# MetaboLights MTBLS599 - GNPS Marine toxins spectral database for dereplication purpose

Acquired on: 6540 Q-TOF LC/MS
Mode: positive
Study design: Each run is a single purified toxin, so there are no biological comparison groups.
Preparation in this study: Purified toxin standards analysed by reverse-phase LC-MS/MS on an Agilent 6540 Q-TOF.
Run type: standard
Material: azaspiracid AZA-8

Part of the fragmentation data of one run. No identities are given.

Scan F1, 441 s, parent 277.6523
62.928 (65), 64.927 (33), 67.054 (37), 69.069 (37), 70.065 (29), 71.049 (22), 71.085 (44), 73.028 (21), 77.038 (25), 79.054 (22), 81.069 (39), 83.085 (28), 85.100 (22), 87.043 (24), 89.059 (100), 91.054 (25), 95.085 (37), 109.100 (29)

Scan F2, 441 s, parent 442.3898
62.928 (76), 64.926 (33), 67.054 (46), 69.069 (47), 70.065 (29), 71.048 (27), 71.085 (52), 73.028 (30), 77.038 (31), 79.054 (25), 81.070 (43), 83.085 (34), 85.100 (28), 89.059 (100), 91.054 (25), 95.085 (43), 109.100 (28), 283.262 (25)

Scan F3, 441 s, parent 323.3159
62.928 (69), 64.926 (23), 67.054 (45), 69.069 (39), 70.065 (29), 71.049 (26), 71.085 (48), 73.027 (23), 77.038 (28), 79.054 (24), 81.070 (43), 83.085 (29), 85.101 (22), 87.043 (23), 89.059 (100), 91.054 (21), 95.085 (43), 109.100 (27)

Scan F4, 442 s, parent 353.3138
62.923 (78), 64.921 (32), 67.048 (42), 69.063 (39), 70.059 (30), 71.042 (29), 71.079 (45), 77.031 (26), 79.047 (21), 81.062 (36), 83.078 (30), 85.093 (25), 89.051 (100), 91.045 (29), 93.061 (22), 95.076 (36), 109.091 (23), 283.236 (20)

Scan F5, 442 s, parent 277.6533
60.081 (22), 62.928 (67), 64.926 (26), 67.054 (34), 69.069 (39), 70.065 (27), 71.085 (38), 73.028 (20), 77.038 (28), 81.069 (45), 83.085 (30), 85.100 (22), 89.059 (100), 91.053 (24), 93.069 (23), 95.085 (36), 97.100 (20), 109.100 (24)

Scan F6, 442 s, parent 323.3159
60.081 (25), 62.929 (68), 64.926 (32), 67.054 (47), 69.069 (39), 70.065 (28), 71.049 (24), 71.085 (42), 73.028 (25), 79.054 (23), 81.069 (36), 83.085 (26), 85.100 (23), 87.044 (26), 89.059 (100), 91.054 (23), 95.085 (36), 109.100 (23)

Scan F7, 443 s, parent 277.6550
60.080 (27), 62.929 (50), 64.927 (24), 67.054 (35), 69.069 (31), 71.049 (21), 71.085 (42), 73.028 (27), 77.038 (21), 81.069 (33), 83.085 (27), 85.101 (22), 87.043 (24), 89.059 (100), 91.054 (21), 93.069 (21), 95.085 (38), 109.101 (20)

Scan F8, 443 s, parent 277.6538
60.080 (37), 62.929 (65), 64.926 (29), 67.054 (40), 69.069 (40), 70.065 (27), 71.048 (20), 71.085 (46), 73.028 (24), 77.038 (24), 81.069 (35), 83.085 (30), 85.101 (20), 89.059 (100), 91.054 (27), 95.085 (37), 109.100 (24), 133.087 (20)

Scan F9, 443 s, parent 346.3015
60.075 (29), 62.922 (59), 64.920 (25), 67.047 (38), 69.063 (35), 70.058 (25), 71.042 (22), 71.078 (48), 77.030 (26), 79.045 (22), 81.061 (34), 83.077 (25), 87.035 (21), 89.050 (100), 91.045 (24), 93.060 (19), 95.075 (38), 109.090 (26)

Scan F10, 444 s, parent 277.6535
60.080 (35), 62.929 (68), 64.927 (35), 67.054 (34), 69.070 (38), 70.065 (23), 71.049 (27), 71.085 (41), 73.028 (26), 77.038 (26), 81.069 (39), 83.085 (20), 89.059 (100), 91.054 (22), 93.069 (22), 95.085 (39), 109.101 (30), 133.086 (24)

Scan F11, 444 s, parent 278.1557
60.080 (38), 62.928 (72), 64.927 (29), 67.053 (49), 69.069 (44), 70.065 (30), 71.048 (24), 71.085 (41), 77.038 (23), 79.054 (22), 81.069 (39), 83.085 (29), 85.101 (26), 87.043 (24), 89.059 (100), 93.069 (25), 95.085 (38), 109.101 (30)

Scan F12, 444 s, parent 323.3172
60.081 (39), 62.929 (87), 64.927 (33), 67.054 (52), 69.070 (48), 70.065 (28), 71.085 (58), 73.028 (28), 77.038 (30), 81.070 (45), 83.085 (29), 85.101 (26), 87.044 (27), 89.059 (100), 91.053 (31), 95.085 (39), 109.100 (29), 133.086 (31)

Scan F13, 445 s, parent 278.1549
60.081 (33), 62.928 (65), 64.926 (25), 67.054 (40), 69.069 (33), 70.065 (28), 71.085 (47), 77.038 (27), 79.053 (23), 81.069 (29), 83.085 (26), 85.101 (24), 87.044 (23), 89.059 (100), 91.054 (25), 95.085 (43), 97.100 (22), 109.100 (27)

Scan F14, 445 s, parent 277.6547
60.080 (29), 62.929 (72), 64.927 (33), 67.054 (37), 69.070 (36), 70.065 (31), 71.048 (23), 71.085 (47), 73.029 (23), 77.038 (25), 79.054 (21), 81.070 (37), 83.085 (26), 87.043 (29), 89.059 (100), 91.054 (27), 95.085 (42), 109.101 (23)

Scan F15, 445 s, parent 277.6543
62.929 (63), 64.927 (27), 67.054 (37), 69.069 (39), 70.065 (28), 71.049 (23), 71.085 (45), 73.028 (23), 77.038 (26), 79.054 (24), 81.069 (37), 83.085 (25), 85.100 (21), 87.043 (22), 89.059 (100), 91.054 (25), 95.085 (35), 109.100 (26)

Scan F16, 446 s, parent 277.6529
62.929 (65), 64.927 (29), 67.054 (42), 69.070 (38), 70.065 (22), 71.049 (27), 71.085 (56), 73.028 (22), 77.038 (28), 79.054 (22), 81.070 (33), 83.085 (26), 87.044 (24), 89.059 (100), 91.054 (23), 95.085 (37), 109.100 (24), 133.087 (22)

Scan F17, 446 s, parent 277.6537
62.928 (71), 64.927 (27), 67.054 (42), 69.069 (33), 70.065 (24), 71.085 (52), 73.028 (23), 77.038 (23), 81.069 (38), 83.085 (30), 85.100 (21), 87.044 (26), 89.059 (100), 91.053 (24), 93.069 (21), 95.084 (33), 109.101 (24), 133.086 (19)

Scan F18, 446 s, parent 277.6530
62.929 (81), 64.927 (42), 67.053 (51), 69.070 (47), 70.065 (31), 71.049 (26), 71.085 (56), 73.028 (26), 77.038 (29), 81.069 (40), 83.085 (25), 85.101 (25), 87.043 (31), 89.059 (100), 91.053 (25), 95.085 (42), 109.101 (34), 133.085 (27)

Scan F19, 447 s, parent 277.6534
62.929 (79), 64.926 (30), 67.054 (44), 69.070 (39), 70.065 (23), 71.049 (21), 71.085 (52), 77.038 (27), 79.053 (21), 81.069 (33), 83.085 (32), 87.044 (23), 89.059 (100), 91.053 (23), 93.069 (22), 95.085 (38), 109.101 (25), 133.085 (19)

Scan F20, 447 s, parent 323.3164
62.928 (82), 64.927 (36), 67.054 (42), 69.069 (46), 70.065 (29), 71.049 (27), 71.085 (45), 73.028 (24), 77.038 (30), 81.069 (43), 83.085 (24), 85.101 (21), 89.059 (100), 91.054 (26), 93.069 (26), 95.085 (41), 97.100 (20), 109.101 (30)

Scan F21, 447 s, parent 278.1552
62.928 (62), 64.927 (26), 67.054 (36), 69.069 (32), 70.065 (20), 71.049 (21), 71.085 (44), 73.028 (18), 77.038 (28), 79.054 (17), 81.069 (35), 83.085 (31), 87.044 (26), 89.059 (100), 91.054 (19), 95.085 (37), 109.100 (24), 133.086 (21)

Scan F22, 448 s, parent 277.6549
62.929 (78), 64.927 (34), 67.054 (39), 69.069 (39), 70.065 (29), 71.049 (24), 71.085 (54), 73.028 (28), 77.038 (28), 81.069 (36), 83.085 (25), 85.101 (21), 87.044 (25), 89.059 (100), 91.053 (22), 95.085 (40), 109.100 (26), 133.087 (23)

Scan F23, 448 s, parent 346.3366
62.928 (72), 64.926 (31), 67.054 (46), 69.069 (35), 70.065 (23), 71.085 (43), 73.028 (26), 77.038 (22), 79.054 (26), 81.069 (38), 83.085 (29), 85.101 (23), 87.044 (19), 89.059 (100), 91.053 (25), 95.085 (48), 109.100 (23), 133.086 (21)

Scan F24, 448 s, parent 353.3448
62.928 (75), 64.926 (30), 67.054 (45), 69.069 (37), 70.065 (26), 71.049 (26), 71.085 (41), 73.028 (21), 79.054 (22), 81.069 (34), 83.085 (30), 87.044 (23), 89.059 (100), 91.054 (21), 95.085 (38), 97.101 (19), 109.100 (20), 133.086 (25)

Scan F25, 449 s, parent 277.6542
62.928 (69), 64.927 (30), 67.054 (38), 69.069 (39), 70.065 (25), 71.085 (45), 73.028 (27), 77.038 (26), 79.054 (24), 81.069 (41), 83.085 (23), 87.043 (27), 89.059 (100), 91.054 (27), 93.069 (22), 95.085 (44), 109.101 (26), 133.086 (25)

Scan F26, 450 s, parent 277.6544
62.929 (77), 64.927 (36), 67.054 (41), 69.069 (40), 70.064 (34), 71.049 (21), 71.085 (47), 73.028 (26), 77.038 (28), 81.070 (37), 83.085 (25), 87.044 (24), 89.059 (100), 91.054 (26), 93.069 (27), 95.085 (46), 109.100 (28), 133.086 (24)

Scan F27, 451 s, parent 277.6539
62.928 (67), 64.926 (31), 67.054 (38), 69.069 (41), 70.065 (24), 71.048 (23), 71.085 (46), 73.028 (25), 77.038 (27), 79.054 (22), 81.070 (38), 83.085 (29), 85.101 (21), 87.043 (22), 89.059 (100), 91.054 (25), 95.085 (32), 109.101 (27)

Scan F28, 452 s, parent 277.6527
62.928 (64), 64.926 (29), 67.054 (43), 69.069 (34), 70.064 (24), 71.048 (24), 71.085 (41), 73.028 (28), 77.038 (22), 79.054 (19), 81.069 (32), 83.085 (28), 85.100 (24), 89.059 (100), 91.054 (22), 93.070 (17), 95.084 (38), 109.100 (17)

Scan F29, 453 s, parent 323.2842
62.922 (100), 64.920 (38), 67.047 (44), 69.063 (43), 70.058 (27), 71.041 (24), 71.078 (50), 73.021 (35), 77.031 (28), 81.061 (35), 83.077 (29), 87.035 (34), 89.050 (97), 91.045 (28), 93.060 (23), 95.075 (39), 109.090 (25), 133.074 (25)

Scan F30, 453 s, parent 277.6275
62.922 (70), 64.920 (30), 67.047 (44), 69.063 (45), 70.058 (23), 71.042 (24), 71.078 (42), 73.021 (27), 77.031 (25), 81.062 (33), 83.077 (22), 87.035 (24), 89.051 (100), 91.045 (25), 93.060 (21), 95.075 (40), 109.090 (24), 133.072 (20)

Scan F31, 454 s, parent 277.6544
62.929 (75), 64.927 (29), 67.053 (42), 69.069 (38), 70.065 (23), 71.085 (43), 73.028 (24), 77.038 (25), 81.069 (30), 83.085 (26), 85.101 (26), 87.044 (26), 89.059 (100), 91.054 (21), 93.069 (21), 95.085 (32), 109.100 (21), 133.086 (22)

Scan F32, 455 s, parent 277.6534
62.929 (59), 64.926 (30), 67.053 (37), 69.069 (32), 70.065 (30), 71.048 (22), 71.085 (37), 73.028 (25), 77.038 (19), 81.069 (35), 83.085 (24), 87.043 (21), 89.060 (100), 91.054 (22), 93.069 (22), 95.085 (31), 109.100 (18), 133.085 (22)

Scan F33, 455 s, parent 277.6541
62.929 (71), 64.927 (27), 67.054 (35), 69.070 (36), 70.065 (22), 71.048 (22), 71.085 (40), 73.028 (26), 77.038 (25), 79.054 (25), 81.070 (39), 83.085 (26), 87.043 (21), 89.059 (100), 91.054 (20), 95.085 (39), 109.101 (25), 133.086 (22)

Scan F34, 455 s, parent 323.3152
62.928 (63), 64.926 (29), 67.054 (32), 69.069 (41), 70.065 (25), 71.049 (22), 71.085 (42), 73.028 (30), 77.038 (22), 79.054 (24), 81.069 (34), 83.085 (33), 87.043 (30), 89.059 (100), 91.053 (20), 95.085 (34), 109.101 (26), 133.085 (21)

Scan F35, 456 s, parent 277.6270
62.923 (73), 64.920 (36), 67.047 (38), 69.063 (36), 70.059 (28), 71.042 (22), 71.078 (48), 73.021 (25), 79.046 (25), 81.062 (38), 83.077 (29), 87.036 (24), 89.051 (100), 91.045 (20), 93.060 (19), 95.076 (34), 109.089 (24), 133.073 (24)

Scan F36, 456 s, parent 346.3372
62.928 (80), 64.927 (27), 67.054 (34), 69.069 (37), 70.065 (21), 71.049 (24), 71.085 (50), 77.038 (25), 79.053 (25), 81.069 (32), 83.084 (23), 87.044 (22), 89.059 (100), 91.054 (21), 93.069 (22), 95.085 (37), 109.101 (22), 133.086 (26)

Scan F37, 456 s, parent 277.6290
60.039 (22), 62.923 (69), 64.921 (27), 67.048 (43), 69.063 (40), 70.059 (32), 71.043 (26), 71.079 (49), 73.021 (28), 77.032 (25), 81.062 (35), 83.078 (32), 85.094 (20), 87.036 (25), 89.051 (100), 95.076 (31), 109.091 (24), 133.074 (19)

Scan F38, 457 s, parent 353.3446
62.929 (77), 64.927 (37), 67.053 (40), 69.069 (40), 70.065 (27), 71.049 (24), 71.085 (45), 73.028 (23), 77.038 (24), 81.069 (42), 83.085 (29), 85.101 (22), 87.043 (28), 89.059 (100), 91.053 (26), 95.085 (26), 109.100 (27), 133.085 (20)

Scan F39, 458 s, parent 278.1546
62.929 (76), 64.927 (34), 67.054 (37), 69.069 (44), 70.065 (23), 71.049 (24), 71.085 (45), 73.027 (26), 77.038 (27), 79.054 (20), 81.069 (41), 83.085 (30), 87.043 (29), 89.059 (100), 91.054 (25), 93.069 (21), 95.085 (34), 109.100 (28)

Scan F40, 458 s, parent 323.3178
62.928 (78), 64.927 (26), 67.053 (40), 69.069 (43), 70.065 (28), 71.048 (23), 71.085 (48), 73.028 (20), 77.038 (24), 79.054 (23), 81.069 (37), 83.085 (29), 87.044 (24), 89.059 (100), 91.054 (19), 95.085 (38), 109.101 (25), 133.086 (21)

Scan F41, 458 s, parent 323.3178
62.929 (83), 64.927 (31), 67.054 (37), 69.070 (36), 70.065 (24), 71.049 (25), 71.085 (54), 73.028 (24), 77.038 (29), 79.054 (22), 81.069 (43), 83.085 (31), 87.043 (25), 89.059 (100), 91.054 (34), 95.085 (32), 109.100 (26), 133.086 (24)

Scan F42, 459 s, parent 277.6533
62.929 (65), 64.927 (28), 67.053 (29), 69.069 (37), 70.065 (23), 71.049 (21), 71.085 (39), 73.028 (21), 77.038 (20), 81.069 (35), 83.085 (31), 85.100 (18), 87.043 (19), 89.059 (100), 91.053 (17), 95.085 (34), 109.100 (20), 133.086 (21)

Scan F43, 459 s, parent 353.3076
62.922 (74), 64.920 (28), 67.048 (36), 69.062 (48), 70.058 (27), 71.042 (23), 71.078 (45), 77.030 (26), 81.061 (40), 83.077 (25), 85.092 (24), 87.035 (23), 89.050 (100), 91.044 (31), 95.075 (42), 107.074 (23), 109.090 (27), 133.073 (22)

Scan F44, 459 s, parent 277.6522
60.044 (19), 62.929 (62), 64.926 (27), 67.053 (33), 69.069 (41), 70.065 (26), 71.049 (21), 71.085 (47), 73.028 (20), 77.038 (28), 79.053 (20), 81.069 (31), 83.085 (28), 89.059 (100), 91.054 (29), 95.085 (38), 109.100 (30), 133.086 (26)

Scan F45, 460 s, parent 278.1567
62.929 (74), 64.927 (27), 67.054 (34), 69.069 (42), 70.065 (22), 71.048 (24), 71.085 (36), 77.038 (20), 79.054 (24), 81.069 (35), 83.085 (23), 85.101 (20), 87.044 (23), 89.059 (100), 91.054 (20), 95.085 (35), 109.101 (24), 133.086 (22)

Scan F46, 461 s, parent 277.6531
62.928 (70), 64.927 (27), 67.054 (40), 69.069 (41), 71.049 (31), 71.085 (50), 73.028 (23), 77.038 (22), 79.054 (25), 81.069 (29), 83.085 (29), 87.043 (27), 89.059 (100), 91.054 (24), 95.085 (38), 109.100 (25), 133.086 (25), 197.079 (23)

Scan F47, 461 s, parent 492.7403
60.044 (20), 62.928 (56), 64.927 (26), 67.053 (33), 69.069 (31), 71.049 (30), 71.086 (33), 77.037 (20), 81.069 (43), 83.085 (29), 87.043 (22), 89.059 (100), 91.053 (24), 93.069 (21), 95.085 (39), 109.100 (23), 133.085 (21), 197.080 (21)

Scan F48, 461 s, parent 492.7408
62.928 (65), 64.927 (27), 67.054 (37), 69.069 (34), 70.065 (21), 71.049 (35), 71.085 (47), 73.027 (20), 77.038 (24), 79.053 (26), 81.069 (30), 83.085 (24), 89.059 (100), 91.054 (20), 95.085 (32), 109.100 (27), 133.086 (20), 197.080 (25)

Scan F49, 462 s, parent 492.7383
62.929 (61), 64.926 (31), 67.053 (39), 69.069 (45), 70.065 (23), 71.049 (39), 71.085 (39), 77.038 (24), 79.054 (24), 81.069 (39), 83.085 (23), 85.101 (19), 87.043 (23), 89.059 (100), 91.053 (24), 95.085 (45), 109.100 (20), 197.080 (32)

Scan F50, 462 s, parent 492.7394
62.928 (66), 64.927 (26), 67.054 (45), 69.069 (40), 70.065 (28), 71.048 (27), 71.085 (44), 77.038 (24), 79.054 (19), 81.069 (37), 83.085 (28), 87.044 (24), 89.059 (100), 91.054 (25), 93.069 (20), 95.085 (43), 109.100 (27), 197.080 (29)

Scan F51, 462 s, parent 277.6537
62.928 (76), 64.926 (26), 67.054 (45), 69.069 (49), 70.065 (30), 71.049 (39), 71.085 (53), 77.038 (29), 79.054 (30), 81.069 (44), 83.085 (27), 87.044 (28), 89.059 (100), 91.053 (25), 95.084 (43), 109.101 (24), 133.087 (30), 197.080 (29)

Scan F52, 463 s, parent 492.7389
62.929 (74), 64.927 (34), 67.054 (56), 69.069 (50), 70.065 (26), 71.049 (42), 71.085 (56), 77.038 (33), 79.054 (28), 81.069 (47), 83.085 (35), 85.100 (30), 87.044 (30), 89.059 (100), 91.054 (30), 95.085 (48), 109.101 (25), 197.080 (33)

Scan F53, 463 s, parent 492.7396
62.928 (74), 64.927 (23), 67.054 (41), 69.070 (50), 70.065 (26), 71.049 (38), 71.085 (48), 77.038 (25), 81.069 (38), 83.085 (29), 85.101 (26), 87.043 (28), 89.059 (100), 93.069 (22), 95.085 (41), 97.101 (23), 109.100 (23), 197.080 (27)

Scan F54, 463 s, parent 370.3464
62.929 (68), 64.927 (30), 67.054 (56), 69.070 (49), 70.065 (33), 71.048 (38), 71.085 (57), 77.038 (26), 81.070 (47), 83.085 (38), 85.100 (30), 87.043 (29), 89.059 (100), 91.054 (28), 95.085 (48), 109.100 (32), 197.080 (25), 283.262 (29)

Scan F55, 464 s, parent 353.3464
62.929 (80), 64.927 (33), 67.053 (43), 69.069 (39), 70.065 (28), 71.049 (29), 71.085 (49), 73.028 (24), 77.038 (27), 79.054 (24), 81.069 (37), 83.085 (35), 89.059 (100), 91.054 (25), 95.085 (51), 97.100 (22), 109.101 (26), 283.262 (22)

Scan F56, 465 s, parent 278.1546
62.929 (76), 64.927 (41), 67.053 (38), 69.070 (47), 70.065 (23), 71.049 (31), 71.085 (41), 73.028 (21), 77.038 (21), 81.069 (40), 83.085 (32), 87.043 (28), 89.059 (100), 91.054 (27), 93.070 (22), 95.085 (44), 109.100 (23), 133.086 (28)

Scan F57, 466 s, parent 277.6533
62.929 (66), 64.927 (31), 67.054 (40), 69.069 (29), 70.065 (24), 71.048 (21), 71.085 (37), 73.028 (21), 77.038 (25), 81.069 (33), 83.085 (31), 85.101 (20), 87.044 (21), 89.059 (100), 91.054 (25), 95.085 (34), 109.100 (20), 133.086 (22)

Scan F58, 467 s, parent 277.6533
62.928 (77), 64.926 (39), 67.054 (36), 69.069 (40), 70.064 (24), 71.048 (22), 71.085 (57), 77.038 (26), 79.054 (25), 81.069 (41), 83.085 (31), 85.101 (21), 87.044 (25), 89.059 (100), 91.053 (34), 95.085 (44), 109.100 (27), 133.086 (24)

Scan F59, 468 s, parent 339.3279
62.928 (81), 64.926 (30), 67.054 (40), 69.069 (34), 70.065 (30), 71.048 (25), 71.085 (49), 77.038 (26), 81.069 (44), 83.085 (35), 85.101 (25), 87.043 (31), 89.059 (100), 91.054 (34), 95.085 (41), 109.100 (24), 133.086 (26), 283.262 (26)

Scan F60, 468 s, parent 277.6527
62.928 (65), 64.926 (27), 67.054 (33), 69.069 (37), 70.065 (30), 71.049 (25), 71.085 (43), 77.038 (30), 79.053 (22), 81.069 (37), 83.085 (32), 85.101 (23), 87.043 (29), 89.059 (100), 91.054 (27), 95.085 (33), 109.101 (27), 133.085 (20)
